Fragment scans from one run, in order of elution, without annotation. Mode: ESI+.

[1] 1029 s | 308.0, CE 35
162.1=2  167.0=2  174.9=19  178.9=2  180.0=5  201.9=34  202.8=3  203.0=4
207.9=9  208.2=6  209.0=13  209.9=2  211.0=2  215.8=2  216.0=3  217.9=2
222.8=3  237.9=4  239.8=2  243.9=90  245.0=31  246.1=3  262.9=2  265.8=66
266.9=9  279.9=100  280.9=13  288.9=2

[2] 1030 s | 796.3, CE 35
264.9=21  306.7=21  324.9=12  364.6=59  364.9=52  438.4=22  438.7=26  454.7=13
460.4=13  460.5=15  460.7=12  495.3=15  496.0=14  496.4=37  496.9=13  570.3=22
570.6=28  627.5=12  628.1=51  628.4=100  628.6=96  646.1=17  755.7=11  759.9=18
760.3=40  760.6=52  776.9=14  779.5=14

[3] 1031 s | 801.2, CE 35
305.1=4  305.3=4  387.0=4  419.0=4  419.2=5  479.1=26  480.0=8  480.3=5
519.0=9  609.0=4  610.9=4  651.0=34  652.0=9  652.8=4  653.0=10  653.2=9
669.1=43  670.1=10  670.9=4  671.3=4  722.1=4  736.3=6  741.1=100  742.2=26
743.1=6  765.2=4  783.1=16  784.2=4

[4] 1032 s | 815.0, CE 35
242.0=11  244.0=3  341.7=3  343.8=15  345.9=13  348.0=3  437.9=80  438.8=12
439.9=100  440.9=8  441.9=24  455.5=7  456.9=3  457.5=5  457.7=4  531.6=5
531.9=10  532.6=3  533.0=5  533.6=9  533.9=12  536.0=3  617.0=8  619.0=5
621.0=5  666.5=3  738.7=6  804.5=5

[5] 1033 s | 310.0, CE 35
174.9=8  175.9=2  176.9=6  180.0=2  201.9=14  202.9=4  203.9=17  207.9=6
208.9=10  210.0=8  210.9=5  211.2=4  217.9=3  225.0=3  239.9=3  244.0=30
245.0=23  246.0=58  247.0=18  252.9=2  265.9=3  266.9=8  267.9=61  268.9=6
281.0=12  281.9=100  282.9=11  293.0=3

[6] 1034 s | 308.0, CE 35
175.0=9  177.0=3  178.9=2  179.7=4  180.0=4  201.9=39  202.9=3  208.0=8
209.0=11  216.1=2  222.8=4  237.7=4  237.9=4  243.9=100  244.9=23  245.7=3
246.1=7  261.0=3  265.9=59  266.8=5  267.8=4  279.9=80  281.0=14  281.9=5
282.0=4  288.7=3  289.0=2  290.2=2

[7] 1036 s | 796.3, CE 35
264.4=11  306.7=18  306.9=17  364.3=11  364.8=54  438.7=49  454.7=30  460.6=19
496.1=18  496.3=27  496.5=26  496.7=26  570.5=11  586.5=12  592.0=10  592.7=12
610.7=19  627.1=10  627.5=20  628.1=87  628.4=80  628.6=100  646.5=20  646.8=13
706.5=17  724.4=11  760.1=50  760.6=44

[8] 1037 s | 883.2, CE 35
287.0=22  291.0=19  301.0=14  301.2=13  406.9=18  408.8=20  409.0=17  410.1=9
425.0=37  427.0=23  428.0=10  448.9=10  453.0=10  467.0=11  533.0=26  550.9=21
551.2=12  578.9=100  579.7=22  580.0=27  592.9=33  594.0=9  604.8=12  696.9=26
712.9=22  713.2=12  714.9=21  731.0=32

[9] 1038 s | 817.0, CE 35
242.0=11  244.0=7  343.5=3  343.8=14  345.9=24  348.0=9  403.9=4  437.9=44
438.8=7  439.9=100  440.7=11  441.0=11  441.9=46  442.9=5  443.9=5  455.4=5
457.3=6  457.6=7  459.0=4  459.2=3  531.8=5  533.9=15  535.8=5  536.1=4
619.0=7  621.1=3  679.8=3  720.9=4

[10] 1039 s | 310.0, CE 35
174.9=4  176.8=6  180.0=3  201.7=5  201.9=9  202.9=4  203.9=19  204.9=3
207.9=6  209.0=8  209.9=5  211.0=6  217.9=2  239.9=5  243.9=35  245.0=15
246.0=62  247.0=18  247.9=3  265.9=3  266.8=6  267.9=49  268.8=6  269.0=6
281.0=14  281.9=100  282.8=13  283.0=13

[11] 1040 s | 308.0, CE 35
174.9=11  175.9=2  179.9=4  194.9=2  201.9=34  202.9=4  208.0=9  209.0=14
209.9=2  216.0=4  222.8=2  226.9=2  238.0=4  239.9=2  243.9=92  245.0=28
246.0=3  261.1=1  265.8=71  266.8=8  267.8=2  272.0=2  279.9=100  281.0=14
282.0=2  288.9=2  291.2=2  300.2=1

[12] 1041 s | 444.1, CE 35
185.0=2  231.1=2  282.0=100  283.0=17  284.1=2  319.0=2  324.0=2  329.0=2
347.1=14  363.0=24  363.7=2  364.0=6  388.6=2  396.9=3  397.7=2  399.1=2
418.4=2  421.6=2  423.1=2  425.0=4  426.0=2  426.9=2  427.1=2  428.8=4
431.3=5  434.2=2  434.9=2  435.2=2

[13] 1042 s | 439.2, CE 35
213.0=10  241.8=3  242.1=5  259.3=3  260.0=57  300.8=2  324.8=7  325.0=5
345.8=4  348.0=3  348.7=3  348.9=3  373.9=2  385.5=2  392.8=3  396.8=2
398.1=4  399.0=2  406.0=4  406.3=2  415.1=2  419.8=3  420.1=8  420.9=13
421.2=11  422.1=100  423.0=6  430.6=3

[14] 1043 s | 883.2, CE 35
287.0=18  287.2=10  291.0=10  406.9=16  407.1=19  409.0=33  424.9=26  425.1=26
427.0=26  453.0=10  533.1=21  551.0=18  578.9=100  579.9=19  580.1=21  592.9=39
594.0=9  605.0=10  606.0=11  697.1=23  713.0=20  715.0=22  716.0=9  731.0=31
841.9=9  842.7=9  842.9=10  865.0=13

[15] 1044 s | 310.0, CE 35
174.9=4  176.9=8  180.0=3  201.9=15  202.8=2  203.9=19  207.7=3  208.0=3
209.0=8  210.0=3  210.9=4  224.9=4  239.9=3  244.0=30  245.0=21  246.0=66
247.0=15  247.9=3  253.0=2  266.8=6  267.8=62  268.9=6  279.9=3  281.0=14
282.0=100  282.9=15  284.1=2  287.1=2

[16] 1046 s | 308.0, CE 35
175.0=12  179.9=4  201.8=32  202.8=4  208.0=6  209.0=12  215.8=1  222.9=3
225.1=2  237.7=3  237.9=2  243.9=100  244.9=26  245.9=4  261.1=2  265.8=75
266.9=7  267.7=2  279.9=91  281.0=10  281.8=3  285.9=2  287.8=2  289.0=2
290.0=2  290.3=2  296.9=2  300.4=1

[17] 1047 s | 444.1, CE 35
185.0=2  275.0=1  282.0=100  283.0=16  283.9=1  305.0=3  340.9=2  347.0=12
348.0=2  363.1=30  364.0=5  365.0=2  370.1=2  396.7=3  397.0=3  399.1=3
401.7=2  409.6=2  413.5=2  418.7=2  423.1=2  425.1=3  425.9=2  426.9=4
427.2=2  428.9=6  434.8=2  435.0=3

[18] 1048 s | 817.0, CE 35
241.9=8  244.0=6  343.8=12  345.9=16  346.9=4  347.9=8  437.8=45  438.9=10
439.9=100  440.9=18  441.9=47  442.9=7  443.9=3  444.2=3  455.6=4  455.9=3
457.5=5  457.8=3  531.9=4  533.0=3  533.9=19  535.0=4  535.9=9  551.9=3
618.8=6  619.0=6  621.1=3  722.8=3

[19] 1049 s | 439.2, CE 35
162.8=3  213.0=11  241.9=4  242.0=5  260.0=56  261.0=5  312.1=3  324.4=4
324.8=7  343.8=3  345.9=3  378.2=4  385.8=3  392.9=5  399.0=3  401.9=3
405.8=5  406.1=5  416.1=3  417.2=4  417.6=3  419.9=6  420.2=6  420.6=5
421.0=12  422.0=100  423.0=8  430.2=3

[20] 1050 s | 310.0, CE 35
175.0=6  176.9=9  179.9=4  201.9=16  202.9=5  204.0=31  204.9=3  207.9=7
208.3=3  209.0=9  210.0=6  210.9=4  217.9=3  224.9=4  243.9=34  245.0=18
245.9=68  247.0=20  247.9=3  266.9=8  267.8=63  268.8=7  281.0=12  281.9=100
282.9=12  289.6=3  291.1=2  292.9=3

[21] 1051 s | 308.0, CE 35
105.9=2  151.0=2  175.0=17  179.6=2  180.0=5  201.8=41  202.9=4  208.0=12
209.0=15  210.1=2  216.0=3  222.9=3  238.0=3  239.9=2  244.0=83  245.0=31
245.9=4  262.0=2  265.8=64  266.8=7  279.9=100  280.9=12  281.9=4  287.5=2
289.0=3  290.2=2  297.1=2  298.6=2

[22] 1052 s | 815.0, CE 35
241.9=12  244.0=4  341.8=5  343.9=15  345.7=12  345.9=16  347.8=3  402.0=4
437.9=93  438.7=12  438.9=11  439.8=100  440.8=11  441.9=22  455.3=6  455.7=4
457.5=8  459.5=3  531.8=16  533.9=12  535.7=6  616.9=6  619.0=5  737.5=3
737.7=5  738.7=3  796.5=5  804.2=5

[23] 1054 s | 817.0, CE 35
241.9=7  244.0=5  309.9=3  343.8=14  345.9=16  348.0=9  437.9=49  438.9=8
439.9=100  440.8=22  441.9=41  442.9=7  443.9=5  455.4=3  457.1=3  457.6=8
459.5=3  531.9=8  533.6=4  533.9=14  534.8=3  535.9=6  619.0=7  619.2=5
620.9=5  736.3=3  786.4=3  787.6=5

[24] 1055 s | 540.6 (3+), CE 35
453.5=2  456.0=2  456.2=2  482.2=5  491.1=14  491.5=13  491.8=10  497.6=5
498.2=2  498.7=3  509.5=13  509.8=12  522.9=2  525.5=8  525.8=6  526.1=5
582.7=4  582.9=3  583.0=2  626.3=3  679.7=4  679.8=5  680.1=4  680.8=3
736.3=100  736.7=76  737.2=33  737.7=9

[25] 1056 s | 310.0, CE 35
174.8=6  176.9=7  177.9=2  180.0=5  180.2=4  202.0=19  202.9=7  203.9=32
208.1=7  209.0=9  210.0=7  211.0=5  224.0=2  239.9=4  242.0=2  244.0=38
245.0=18  245.9=77  246.9=22  253.0=3  266.9=13  267.8=66  268.9=9  280.0=3
281.0=20  281.9=100  282.8=13  283.0=11

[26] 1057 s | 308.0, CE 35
105.9=2  174.9=11  177.0=2  178.9=2  180.0=5  201.9=30  202.9=4  207.9=9
209.0=12  210.1=3  215.7=2  222.9=2  238.0=3  239.8=2  240.0=2  244.0=100
245.0=23  245.9=5  265.9=59  266.8=9  267.9=2  268.1=2  273.0=2  279.9=91
280.9=14  281.9=3  289.0=2  298.5=2

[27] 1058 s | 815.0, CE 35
241.9=9  341.8=3  343.9=17  345.9=17  347.9=4  437.9=90  439.0=13  439.9=100
440.9=8  441.9=23  455.1=3  455.5=4  457.0=2  457.3=4  457.5=5  531.7=8
532.0=7  532.9=4  533.9=12  616.8=2  618.1=3  618.8=3  619.1=9  619.9=2
723.1=2  767.2=2  798.3=2  804.2=3

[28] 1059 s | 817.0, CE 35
241.8=7  244.0=8  286.8=3  341.9=3  343.9=12  345.9=16  346.9=3  347.8=11
437.9=44  438.8=12  439.8=100  440.4=4  440.8=20  441.8=45  443.0=5  443.9=5
455.2=3  455.4=3  457.3=7  457.6=9  459.3=3  531.9=7  533.8=19  534.8=4
535.8=6  616.9=3  619.1=7  621.0=3

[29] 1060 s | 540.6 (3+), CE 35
404.6=3  405.2=2  455.8=2  456.1=3  482.1=3  483.6=2  485.3=2  491.3=18
492.1=2  492.4=2  497.7=4  498.4=4  498.6=3  509.5=13  509.9=8  520.8=2
521.8=2  525.5=9  525.8=7  528.7=2  582.6=4  583.2=3  679.7=6  680.2=5
680.7=3  736.3=100  736.7=95  737.3=31

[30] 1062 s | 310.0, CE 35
174.9=4  175.9=2  176.9=9  180.0=4  201.9=14  202.9=4  204.0=21  205.0=2
208.0=7  209.0=7  209.8=2  210.1=6  211.0=3  218.0=2  224.9=2  239.9=5
244.0=35  245.0=13  246.0=65  247.0=16  266.0=4  266.9=6  267.9=58  268.7=3
269.0=6  280.9=12  281.9=100  282.9=12

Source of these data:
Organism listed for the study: Lotus japonicus
Instrument: LTQ-FT (Thermo Fisher Scientific)
This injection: ecotype: B-129; tissue: stem; organism: Lotus japonicus
Dataset: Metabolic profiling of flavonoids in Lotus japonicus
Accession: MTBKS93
